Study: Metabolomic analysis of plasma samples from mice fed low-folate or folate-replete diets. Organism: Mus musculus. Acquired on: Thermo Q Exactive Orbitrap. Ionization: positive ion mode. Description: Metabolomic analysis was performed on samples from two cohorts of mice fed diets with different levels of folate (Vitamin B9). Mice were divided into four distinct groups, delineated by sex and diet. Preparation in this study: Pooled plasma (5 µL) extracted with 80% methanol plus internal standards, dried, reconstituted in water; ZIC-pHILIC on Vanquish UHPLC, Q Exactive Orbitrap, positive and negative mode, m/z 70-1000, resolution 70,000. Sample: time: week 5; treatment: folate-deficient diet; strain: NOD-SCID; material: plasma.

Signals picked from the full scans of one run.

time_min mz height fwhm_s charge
10.90 416.860 3.6e5 7 -
10.92 223.075 5.0e5 8 -
10.94 776.541 5.9e5 9 -
10.94 735.856 5.8e5 10 -
10.94 798.811 5.3e5 9 -
10.96 755.741 4.9e5 9 -
11.02 735.696 6.3e5 6 -
11.04 798.784 8.9e5 6 -
11.04 735.749 8.8e5 8 -
11.04 230.140 3.3e5 131 -
11.06 755.634 9.4e5 16 -
11.06 735.802 7.7e5 7 -
11.08 755.688 6.1e5 15 -
11.08 716.374 3.7e5 9 -
11.10 822.218 5.8e5 6 -
11.10 142.948 4.0e5 79 -
11.10 131.107 3.0e5 9 -
11.14 754.577 5.3e5 9 -
11.14 797.159 5.2e5 13 -
11.14 735.329 4.6e5 9 -
11.16 776.707 4.8e5 12 -
11.16 218.150 4.3e5 12 -
11.16 380.858 3.9e5 23 -
11.16 740.539 3.8e5 8 -
11.18 733.830 4.1e5 19 -
11.20 847.014 5.4e5 6 -
11.20 347.180 5.1e5 11 -
11.20 755.900 3.6e5 6 -
11.22 873.605 7.5e5 9 -
11.24 798.780 1.1e6 7 -
11.24 291.155 5.9e5 8 -
11.24 735.360 5.6e5 8 -
11.25 295.150 8.3e5 12 -
11.27 755.739 5.7e5 11 -
11.27 754.243 3.3e5 6 -
11.29 235.913 3.7e5 55 -
11.31 205.118 6.6e5 11 -
11.33 776.652 8.2e5 12 -
11.33 175.144 7.9e5 18 -
11.33 847.044 7.4e5 11 -
11.33 873.515 5.9e5 13 -
11.33 291.130 5.1e5 7 -
11.35 847.193 7.9e5 18 -
11.35 735.854 6.0e5 9 -
11.37 716.989 5.8e5 9 -
11.37 165.088 4.0e5 73 -
11.37 836.608 3.3e5 77 -
11.39 405.161 3.5e5 8 -
11.41 735.906 5.4e5 8 -
11.41 754.606 4.6e5 11 -
11.43 291.118 3.1e5 5 -
11.45 734.566 7.3e5 9 -
11.45 798.641 6.2e5 8 -
11.45 798.757 5.7e5 11 -
11.45 822.069 5.7e5 9 -
11.45 617.178 2.7e5 40 -
11.47 822.103 5.8e5 8 -
11.47 790.620 3.1e5 9 -
11.49 221.150 9.6e5 14 -
11.49 798.696 5.5e5 15 -
11.49 735.806 4.8e5 11 -
11.49 755.579 3.9e5 19 -
11.51 755.689 5.1e5 9 -
11.51 755.742 4.5e5 8 -
11.51 131.107 4.1e5 526 -
11.53 776.567 7.7e5 9 -
11.53 776.428 4.3e5 12 -
11.53 809.585 4.3e5 62 -
11.53 901.788 3.6e5 11 -
11.53 716.961 3.3e5 14 -
11.55 814.686 6.4e5 16 -
11.55 798.814 6.2e5 15 -
11.55 112.087 4.1e5 67 -
11.55 452.081 2.5e5 7 -
11.57 449.077 9.5e5 12 -
11.57 431.102 8.3e5 9 -
11.57 627.533 2.4e5 58 -
11.57 822.337 2.4e5 6 -
11.59 735.751 5.3e5 13 -
11.59 434.106 3.9e5 9 -
11.59 87.399 3.8e5 88 -
11.63 811.665 3.0e5 77 -
11.63 245.038 1.8e5 18 -
11.65 277.103 9.5e5 9 -
11.65 772.583 3.8e5 33 -
11.65 904.589 3.1e5 32 -
11.65 130.050 2.7e5 80 -
11.65 392.055 2.6e5 7 -
11.65 84.508 1.8e5 76 -
11.67 814.628 4.2e5 85 -
11.67 290.146 2.5e5 9 -
11.69 383.217 3.4e5 137 -
11.69 135.107 2.0e5 19 -
11.71 298.137 3.1e5 9 -
11.73 901.820 5.2e5 7 -
11.73 822.277 3.5e5 11 -
11.73 136.022 1.9e5 15 -
11.73 100.076 1.9e5 331 -
11.75 157.084 2.0e5 34 -
11.79 138.055 4.6e5 81 -
